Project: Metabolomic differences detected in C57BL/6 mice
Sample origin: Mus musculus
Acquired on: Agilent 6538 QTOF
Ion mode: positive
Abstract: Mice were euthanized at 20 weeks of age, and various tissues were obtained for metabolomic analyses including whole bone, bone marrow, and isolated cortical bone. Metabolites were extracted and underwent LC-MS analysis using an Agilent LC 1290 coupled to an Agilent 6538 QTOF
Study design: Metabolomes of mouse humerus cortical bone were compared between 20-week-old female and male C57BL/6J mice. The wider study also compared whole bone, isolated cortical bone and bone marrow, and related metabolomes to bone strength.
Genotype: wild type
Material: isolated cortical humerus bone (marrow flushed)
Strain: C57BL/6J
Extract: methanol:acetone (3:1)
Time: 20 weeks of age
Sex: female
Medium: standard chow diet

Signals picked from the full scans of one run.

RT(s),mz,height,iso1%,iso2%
350,925.510,2.0e3,75,47
350,981.509,1.5e3,-,-
350,857.503,1.5e3,-,-
350,600.502,1.3e3,-,-
350,1001.430,1.2e3,-,-
352,491.786,6.2e3,43,-
352,965.536,4.8e3,41,-
352,116.106,2.8e3,-,-
352,144.137,1.8e3,-,-
352,483.774,1.4e3,-,-
352,109.081,1.3e3,-,-
352,648.618,1.2e3,-,-
353,900.540,7.1e3,54,36
353,449.146,4.2e3,-,-
353,603.532,3.0e3,-,-
353,958.493,1.6e3,-,-
355,254.821,2.6e3,-,-
355,493.105,2.3e3,-,-
355,545.653,2.2e3,-,-
355,883.519,1.6e3,-,-
355,314.773,1.2e3,-,-
355,384.687,1.2e3,-,-
355,283.833,1.2e3,-,-
356,462.286,3.6e3,-,-
356,876.540,3.2e3,68,-
357,550.326,1.9e3,-,-
357,503.321,1.5e3,-,-
357,158.092,1.5e3,-,-
357,970.468,1.5e3,-,-
357,848.367,1.3e3,-,-
359,912.513,2.8e3,-,-
359,114.955,2.4e3,-,-
359,930.500,2.1e3,-,-
359,975.513,1.9e3,-,-
359,861.536,1.8e3,-,-
359,936.506,1.8e3,-,-
359,986.441,1.5e3,-,-
359,589.305,1.4e3,-,-
359,984.438,1.3e3,-,-
359,112.046,1.2e3,-,-
360,914.522,7.0e3,45,-
360,872.543,4.2e3,42,-
360,387.160,3.8e3,-,-
360,113.935,3.6e3,-,-
360,226.152,3.5e3,-,-
360,445.762,3.2e3,75,-
360,842.557,3.2e3,-,-
360,433.758,3.1e3,45,-
360,843.560,3.0e3,-,-
360,916.536,3.0e3,77,59
360,860.601,2.8e3,-,-
360,972.484,2.4e3,77,78
360,941.546,2.3e3,64,-
360,928.477,2.3e3,-,-
360,104.954,2.1e3,-,-
360,971.483,2.1e3,-,-
360,937.516,1.8e3,-,-
360,868.520,1.8e3,-,-
360,870.527,1.7e3,-,-
360,929.492,1.7e3,-,-
360,1042.394,1.3e3,-,-
360,990.458,1.2e3,-,-
361,385.165,7.1e3,-,-
361,913.517,6.1e3,-,-
361,816.573,5.9e3,54,-
361,430.742,4.8e3,-,-
361,848.538,4.7e3,58,-
361,432.744,4.7e3,49,-
361,507.355,4.5e3,-,-
361,890.526,4.3e3,51,-
361,898.459,3.9e3,-,-
361,383.161,3.7e3,-,-
361,839.621,3.5e3,-,-
361,900.469,3.4e3,-,-
361,908.489,3.4e3,-,-
361,948.482,3.3e3,70,59
361,944.461,3.3e3,64,71
361,902.474,3.0e3,68,70
361,896.527,3.0e3,63,-
361,847.528,2.6e3,-,-
361,958.416,2.4e3,-,-
361,837.032,1.8e3,-,-
361,960.432,1.8e3,-,-
361,161.106,1.8e3,-,-
361,1002.413,1.6e3,-,-
361,1004.423,1.5e3,-,-
361,682.358,1.3e3,-,-
361,138.965,1.3e3,-,-
361,962.442,1.3e3,-,-
361,1006.440,1.3e3,89,100
361,1045.401,1.2e3,-,-
363,361.163,6.0e3,-,-
363,862.498,4.9e3,-,-
363,432.245,4.1e3,-,-
363,947.486,3.0e3,-,-
363,460.262,3.0e3,-,-
363,920.454,1.6e3,-,-
363,289.119,1.2e3,-,-
363,954.491,1.2e3,-,-
364,524.265,7.6e3,49,-
364,513.799,7.1e3,-,-
364,778.526,6.8e3,57,-
364,559.995,4.7e3,-,-
364,864.506,3.6e3,-,-
364,527.815,3.2e3,-,-
364,1009.564,2.8e3,-,-
364,803.537,2.7e3,-,-
364,878.482,2.7e3,72,-
364,956.415,2.0e3,-,-
364,923.485,1.7e3,-,-
364,971.469,1.6e3,-,-
364,116.970,1.4e3,-,-
364,965.468,1.2e3,-,-
364,245.095,1.2e3,-,-
365,111.943,8.3e3,-,-
365,866.525,5.0e3,-,-
365,421.760,4.3e3,-,-
365,502.323,3.8e3,-,-
365,114.951,2.6e3,-,-
365,174.143,2.2e3,-,-
365,924.492,2.1e3,-,-
365,894.548,1.5e3,-,-
367,407.744,8.1e3,-,-
367,791.623,7.7e3,-,-
367,337.161,7.7e3,-,-
367,771.604,7.5e3,-,-
367,339.176,7.0e3,-,-
367,838.502,5.4e3,75,-
367,867.533,5.0e3,-,-
367,868.541,4.7e3,68,44
367,865.513,4.0e3,-,-
367,408.749,3.9e3,-,-
367,380.205,3.1e3,-,-
367,925.496,2.6e3,94,-
367,881.494,2.2e3,-,-
367,877.483,1.5e3,-,-
368,504.336,8.8e3,35,-
368,852.476,5.7e3,62,89
368,783.055,3.8e3,-,-
368,850.545,3.7e3,-,-
368,900.484,3.4e3,73,-
368,406.740,2.7e3,-,-
368,902.496,2.4e3,-,-
368,882.495,2.2e3,-,-
368,912.434,2.2e3,-,-
368,897.466,1.5e3,-,-
368,490.360,1.4e3,-,-
369,770.049,4.5e3,-,-
369,184.070,3.8e3,-,-
369,775.027,3.7e3,-,-
369,899.468,3.5e3,-,-
369,401.762,3.4e3,-,-
369,740.545,2.9e3,66,-
369,914.436,1.9e3,-,-
369,1156.312,1.7e3,-,-
369,861.516,1.5e3,-,-
371,815.500,8.2e3,-,-
371,773.518,8.0e3,-,-
371,354.191,7.7e3,26,27
371,836.487,6.6e3,-,-
371,397.209,6.5e3,25,-
371,315.156,5.4e3,-,-
371,872.457,5.1e3,47,58
371,762.021,4.8e3,-,-
371,767.561,4.7e3,-,-
371,776.035,4.6e3,-,-
371,875.487,3.9e3,-,-
371,876.494,3.7e3,-,-
371,1123.325,3.1e3,-,-
371,884.414,3.0e3,-,-
371,899.482,3.0e3,-,-
371,886.410,2.9e3,-,-
371,857.489,2.9e3,-,-
371,386.757,2.9e3,-,-
371,314.163,2.7e3,-,-
371,1137.328,2.3e3,-,-
371,892.513,2.1e3,-,-
371,942.368,2.0e3,-,-
371,550.253,2.0e3,-,-
371,551.493,2.0e3,-,-
371,476.307,2.0e3,-,-
371,957.434,1.9e3,-,-
371,414.259,1.8e3,-,-
371,378.769,1.6e3,-,-
371,1154.304,1.5e3,-,-
371,135.102,1.3e3,-,-
371,959.435,1.3e3,-,-
371,1178.305,1.2e3,-,-
372,816.503,7.7e3,-,-
372,388.756,7.5e3,60,-
372,415.257,6.2e3,-,-
372,311.162,4.2e3,-,-
372,932.418,2.2e3,-,-
372,716.553,1.2e3,-,-
374,464.345,8.1e3,22,-
374,387.756,5.8e3,35,-
374,714.534,4.3e3,27,-
374,389.751,3.8e3,38,-
374,450.289,3.5e3,-,-
374,239.234,2.8e3,-,-
